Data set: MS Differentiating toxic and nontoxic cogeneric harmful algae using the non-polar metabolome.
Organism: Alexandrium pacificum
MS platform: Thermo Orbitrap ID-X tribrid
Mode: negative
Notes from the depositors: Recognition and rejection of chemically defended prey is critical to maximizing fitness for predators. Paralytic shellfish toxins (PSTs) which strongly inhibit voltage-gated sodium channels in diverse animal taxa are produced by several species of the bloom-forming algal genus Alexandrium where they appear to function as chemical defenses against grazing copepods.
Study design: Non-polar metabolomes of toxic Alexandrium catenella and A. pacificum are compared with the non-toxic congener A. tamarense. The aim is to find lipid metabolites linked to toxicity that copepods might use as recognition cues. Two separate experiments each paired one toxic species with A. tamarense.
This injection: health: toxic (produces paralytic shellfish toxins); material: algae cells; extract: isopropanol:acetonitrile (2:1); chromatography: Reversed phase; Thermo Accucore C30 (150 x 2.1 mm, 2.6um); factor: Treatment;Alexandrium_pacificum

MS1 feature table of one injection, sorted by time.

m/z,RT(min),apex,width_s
565.556,4.28,1.4e5,7
789.510,4.28,1.2e5,3
949.620,4.30,3.4e5,5
806.542,4.30,3.3e5,4
1121.334,4.30,2.7e5,3
777.589,4.30,2.3e5,7
693.542,4.30,2.2e5,4
1065.635,4.30,1.8e5,5
1287.733,4.30,1.5e5,4
627.484,4.30,1.5e5,7
652.596,4.30,1.3e5,14
831.595,4.30,1.3e5,6
729.531,4.30,1.1e5,11
1333.001,4.30,3.8e5,3
1423.054,4.30,3.5e5,3
1624.162,4.30,1.9e5,3
173.436,4.30,1.8e5,10
677.499,4.30,1.4e5,4
227.181,4.30,1.2e5,4
739.499,4.31,4.7e5,6
530.431,4.31,3.5e5,7
760.522,4.31,2.0e5,6
1480.075,4.31,1.7e5,3
1623.157,4.31,1.1e5,4
770.434,4.32,2.5e5,3
714.508,4.32,2.0e5,5
1364.007,4.32,2.0e5,3
1272.017,4.32,1.7e5,3
927.636,4.32,1.3e5,6
197.808,4.33,3.8e5,4
1260.017,4.33,2.5e5,3
195.811,4.33,2.4e5,4
806.484,4.34,2.4e5,4
830.592,4.34,2.2e5,6
199.805,4.34,1.3e5,4
714.494,4.34,1.1e5,8
632.456,4.35,7.3e5,4
702.531,4.35,2.8e5,4
521.470,4.35,2.4e5,7
853.563,4.35,2.4e5,4
823.558,4.35,2.3e5,5
467.448,4.35,2.1e5,21
1241.934,4.35,2.1e5,6
714.532,4.35,1.4e5,4
168.836,4.36,3.2e5,3
172.830,4.36,3.0e5,3
999.535,4.36,1.8e5,6
600.499,4.36,1.4e5,6
273.187,4.36,1.3e5,10
170.833,4.37,4.5e5,3
483.454,4.37,2.5e5,4
549.490,4.37,2.2e5,9
174.829,4.37,1.4e5,3
872.626,4.37,1.1e5,3
675.568,4.38,4.7e5,5
749.473,4.38,3.2e5,4
774.495,4.38,2.7e5,4
651.531,4.38,2.5e5,6
703.515,4.38,2.3e5,5
869.499,4.38,1.7e5,4
705.531,4.39,4.7e5,4
611.453,4.39,4.4e5,6
590.505,4.39,2.4e5,2
1498.006,4.39,2.2e5,4
255.233,4.39,2.1e5,6
1261.020,4.39,1.6e5,4
664.516,4.39,1.4e5,10
439.380,4.39,1.2e5,3
1409.032,4.39,1.1e5,4
614.499,4.40,2.4e5,3
797.558,4.40,2.0e5,8
987.520,4.40,1.7e5,7
764.511,4.40,1.5e5,4
721.503,4.41,3.6e5,5
821.534,4.41,2.2e5,4
658.472,4.42,6.4e5,4
713.492,4.42,2.4e5,7
1355.000,4.42,1.9e5,4
689.511,4.42,1.7e5,4
479.448,4.42,1.7e5,6
367.264,4.42,1.3e5,5
1197.871,4.42,1.2e5,3
766.505,4.42,1.1e5,6
650.468,4.42,7.3e5,4
660.501,4.42,5.7e5,8
772.522,4.42,2.4e5,4
728.547,4.42,2.3e5,4
997.519,4.42,2.1e5,4
607.458,4.42,2.0e5,6
1075.875,4.42,1.9e5,3
721.526,4.42,1.8e5,5
642.490,4.42,1.5e5,8
734.499,4.42,1.3e5,4
1347.959,4.42,1.3e5,3
1074.871,4.42,1.3e5,3
1118.934,4.43,3.8e5,7
1099.664,4.43,2.9e5,4
173.436,4.43,1.9e5,7
659.505,4.43,1.5e5,8
701.480,4.44,2.4e5,3
735.650,4.44,1.9e5,5
1185.994,4.45,4.0e5,4
1286.032,4.45,2.7e5,6
651.593,4.45,2.4e5,8
636.277,4.45,2.1e5,4
564.544,4.45,1.8e5,10
988.522,4.45,1.4e5,6
755.531,4.45,1.3e5,7
916.549,4.45,1.2e5,5
1566.967,4.45,1.1e5,18
851.673,4.45,1.1e5,5
552.465,4.46,3.0e5,4
746.488,4.46,2.6e5,7
691.624,4.46,1.3e5,28
689.547,4.47,3.1e5,4
1267.055,4.47,1.5e5,4
1337.026,4.48,5.7e5,3
593.551,4.48,5.5e5,10
1213.984,4.48,3.8e5,3
841.521,4.48,3.4e5,5
837.529,4.48,2.6e5,3
630.487,4.48,2.6e5,3
1125.680,4.48,2.4e5,4
688.425,4.48,2.4e5,3
731.522,4.48,2.2e5,4
769.547,4.48,2.0e5,7
873.459,4.48,2.0e5,2
915.546,4.48,2.0e5,7
815.507,4.48,1.6e5,4
793.514,4.48,1.6e5,4
717.506,4.48,1.5e5,3
909.509,4.48,1.4e5,3
1216.986,4.48,1.3e5,2
728.514,4.48,1.3e5,6
690.514,4.48,1.3e5,7
777.661,4.48,1.2e5,8
807.530,4.48,1.1e5,4
798.537,4.49,7.5e5,5
987.525,4.49,3.6e5,6
485.274,4.49,2.7e5,3
1293.071,4.49,1.8e5,3
649.614,4.49,1.6e5,8
967.634,4.49,1.5e5,3
873.574,4.50,7.3e5,4
1103.729,4.50,1.7e5,3
903.636,4.50,1.7e5,4
721.635,4.50,1.6e5,5
749.666,4.50,1.5e5,11
505.351,4.51,3.3e5,4
530.431,4.51,3.0e5,4
594.554,4.51,2.7e5,7
928.835,4.51,2.5e5,3
706.534,4.51,2.4e5,4
509.459,4.51,2.3e5,15
523.359,4.51,2.3e5,4
744.518,4.51,2.1e5,4
479.352,4.51,1.9e5,3
522.363,4.51,1.4e5,4
621.428,4.51,1.2e5,3
632.488,4.51,1.1e5,7
763.646,4.51,1.1e5,8
691.563,4.52,6.4e5,5
677.609,4.52,6.2e5,22
739.516,4.52,6.1e5,4
771.451,4.52,3.2e5,3
1254.967,4.52,1.3e5,2
339.326,4.52,1.2e5,3
791.677,4.52,1.2e5,13
677.572,4.52,1.2e5,5
707.619,4.52,1.1e5,11
293.176,4.53,4.5e5,13
631.458,4.53,4.1e5,4
481.463,4.53,2.2e5,9
735.651,4.53,2.2e5,6
523.474,4.53,1.8e5,9
745.574,4.53,1.6e5,4
785.534,4.53,1.3e5,6
453.395,4.53,1.1e5,3
704.547,4.54,6.6e5,5
717.579,4.54,3.2e5,5
829.563,4.54,1.9e5,6
593.515,4.54,1.6e5,7
739.563,4.54,1.6e5,4
482.467,4.54,1.3e5,4
425.364,4.54,1.3e5,4
1269.950,4.54,4.6e5,5
840.582,4.54,4.2e5,6
1385.070,4.54,2.2e5,5
639.484,4.54,1.8e5,5
1243.934,4.54,1.4e5,4
998.522,4.54,1.4e5,5
493.463,4.54,1.3e5,11
1099.273,4.55,8.2e5,4
875.553,4.55,7.8e5,4
674.468,4.55,2.1e5,6
1485.102,4.55,1.8e5,4
495.479,4.55,1.3e5,7
703.515,4.55,1.2e5,4
1271.927,4.55,1.2e5,4
940.614,4.56,3.7e5,6
841.657,4.56,2.1e5,7
521.470,4.56,1.8e5,6
1323.941,4.56,1.6e5,4
815.514,4.56,1.6e5,4
844.595,4.57,2.1e5,3
1297.943,4.58,3.0e5,6
953.652,4.58,2.1e5,4
555.441,4.59,4.9e5,6
788.545,4.59,4.6e5,5
800.589,4.59,2.8e5,6
566.478,4.59,2.5e5,4
551.506,4.59,1.3e5,10
763.514,4.60,6.7e5,4
816.540,4.60,2.1e5,4
576.499,4.60,2.0e5,4
705.531,4.61,4.5e5,4
774.573,4.61,3.6e5,5
690.492,4.61,2.2e5,5
818.555,4.61,1.7e5,5
683.489,4.61,1.6e5,4
769.468,4.61,1.3e5,6
887.520,4.62,2.6e5,4
612.476,4.62,2.3e5,4
790.532,4.62,1.3e5,4
659.537,4.62,1.2e5,9
798.610,4.63,3.3e5,5
783.520,4.63,2.4e5,4
736.483,4.63,1.7e5,4
830.564,4.63,1.5e5,6
726.500,4.63,1.4e5,9
650.536,4.63,1.3e5,4
909.517,4.63,1.2e5,4
551.034,4.63,1.1e5,4
842.555,4.64,4.2e5,6
879.578,4.64,2.9e5,4
1132.627,4.64,1.9e5,5
665.609,4.64,1.8e5,9
702.502,4.64,1.2e5,4
727.496,4.65,6.3e5,5
742.563,4.65,5.3e5,4
824.553,4.65,4.5e5,5
844.571,4.65,4.1e5,5
774.529,4.65,3.9e5,6
827.528,4.65,2.0e5,4
579.499,4.65,1.4e5,4
759.521,4.66,4.6e5,4
703.496,4.66,4.0e5,4
749.492,4.66,2.5e5,6
1135.350,4.66,2.2e5,4
901.566,4.66,1.7e5,3
644.493,4.66,6.6e5,5
802.531,4.66,3.2e5,4
873.498,4.66,2.3e5,4
709.564,4.66,1.6e5,9
780.509,4.67,3.5e5,4
702.508,4.67,3.1e5,6
656.502,4.67,1.2e5,5
734.519,4.68,2.3e5,4
750.495,4.68,1.2e5,6
1311.081,4.69,2.5e5,3
743.532,4.69,1.2e5,7
751.693,4.70,6.4e5,8
674.517,4.70,4.0e5,4
603.511,4.70,1.9e5,3
1214.025,4.70,1.9e5,2
745.537,4.70,1.3e5,4
673.520,4.70,1.2e5,4
1252.044,4.71,3.0e5,4
843.672,4.71,2.0e5,9
1110.965,4.71,1.8e5,3
760.504,4.71,1.7e5,5
1039.566,4.71,1.6e5,4
497.433,4.71,1.2e5,3
784.496,4.71,1.2e5,3
668.440,4.71,1.1e5,4
669.436,4.72,3.8e5,4
1074.621,4.72,2.4e5,5
754.563,4.72,1.7e5,6
1337.096,4.72,1.4e5,3
800.545,4.72,1.2e5,9
1096.883,4.72,1.1e5,3
692.547,4.73,8.1e5,6
600.453,4.73,7.5e5,4
1097.880,4.73,3.6e5,4
704.547,4.73,2.1e5,5
646.472,4.74,2.5e5,5
959.913,4.74,2.4e5,3
937.611,4.74,1.4e5,4
1365.057,4.74,1.1e5,3
1186.045,4.74,1.1e5,3
173.435,4.76,1.5e5,11
507.443,4.76,1.4e5,7
745.526,4.76,1.3e5,4
565.456,4.77,4.1e5,6
829.521,4.77,2.7e5,5
939.911,4.77,1.9e5,4
1402.411,4.77,1.5e5,3
563.504,4.77,1.1e5,10
924.657,4.77,4.5e5,4
654.531,4.77,2.3e5,6
1007.913,4.77,1.3e5,6
699.476,4.78,5.6e5,5
514.460,4.78,3.1e5,8
1007.612,4.78,2.3e5,7
923.525,4.78,1.4e5,6
1240.021,4.78,1.3e5,4
170.833,4.78,1.2e5,7
1010.694,4.78,1.2e5,3
1249.942,4.78,1.2e5,7
1161.976,4.79,8.0e5,4
752.516,4.79,4.6e5,5
963.627,4.79,1.8e5,4
686.477,4.79,1.7e5,5
1085.945,4.79,1.7e5,4
823.482,4.79,1.4e5,6
867.545,4.79,1.4e5,7
745.646,4.79,1.2e5,7
855.537,4.80,4.7e5,6
745.468,4.80,3.4e5,5
769.547,4.80,2.7e5,6
627.464,4.80,2.7e5,4
1124.660,4.80,2.2e5,5
566.459,4.80,1.6e5,6
765.636,4.80,1.3e5,4
1325.974,4.80,1.3e5,4
702.476,4.80,1.2e5,4
979.667,4.80,1.1e5,4
676.484,4.81,6.5e5,6
841.656,4.81,1.8e5,6
684.524,4.82,5.0e5,8
830.592,4.82,1.7e5,6
567.510,4.82,1.7e5,4
1111.961,4.82,1.4e5,4
633.473,4.82,1.4e5,6
889.545,4.82,1.2e5,7
636.521,4.83,3.3e5,6
842.555,4.84,3.5e5,5
779.547,4.84,2.3e5,4
820.317,4.84,1.8e5,4
591.471,4.84,1.8e5,4
845.574,4.84,1.5e5,4
1275.958,4.84,1.5e5,4
661.614,4.84,1.4e5,7
797.521,4.84,1.3e5,5
566.478,4.85,8.2e5,4
702.500,4.85,6.7e5,5
621.582,4.85,4.4e5,6
998.514,4.85,3.9e5,4
581.457,4.85,3.7e5,5
637.461,4.85,3.1e5,5
513.457,4.85,2.9e5,4
659.489,4.85,2.8e5,4
1001.971,4.85,2.0e5,3
689.500,4.85,1.9e5,6
662.617,4.85,1.2e5,6
649.460,4.86,1.5e5,4
591.572,4.87,6.6e5,4
771.484,4.87,3.1e5,5
677.515,4.87,1.6e5,4
729.531,4.88,5.4e5,4
903.582,4.88,4.3e5,5
845.688,4.88,2.4e5,6
785.536,4.88,1.4e5,7
949.572,4.88,1.2e5,3
825.565,4.89,2.1e5,4
830.547,4.89,1.1e5,4
775.507,4.90,1.8e5,6
829.543,4.91,1.8e5,5
750.529,4.92,5.8e5,5
773.557,4.92,1.6e5,15
606.510,4.92,1.5e5,5
624.520,4.93,2.8e5,4
810.276,4.94,5.2e5,4
159.975,4.94,3.8e5,6
991.631,4.94,2.7e5,12
156.981,4.94,1.7e5,5
1107.703,4.94,1.5e5,6
614.492,4.94,1.1e5,3
960.679,4.95,1.3e5,3
622.505,4.95,1.3e5,4
666.531,4.96,1.9e5,5
1201.943,4.96,1.3e5,3
652.484,4.97,4.9e5,5
627.464,4.97,3.1e5,4
721.468,4.97,1.9e5,6
699.476,4.98,3.6e5,6
692.547,4.98,1.7e5,5
870.548,4.98,1.7e5,6
513.457,4.98,1.5e5,5
830.637,4.98,1.4e5,4
673.460,4.99,2.4e5,6
683.489,5.00,2.8e5,6
923.525,5.00,1.7e5,6
843.672,5.00,1.6e5,7
855.537,5.01,4.1e5,6
709.505,5.01,3.3e5,5
580.494,5.02,6.6e5,6
703.563,5.02,2.2e5,4
752.516,5.02,2.4e5,6
823.483,5.02,1.8e5,4
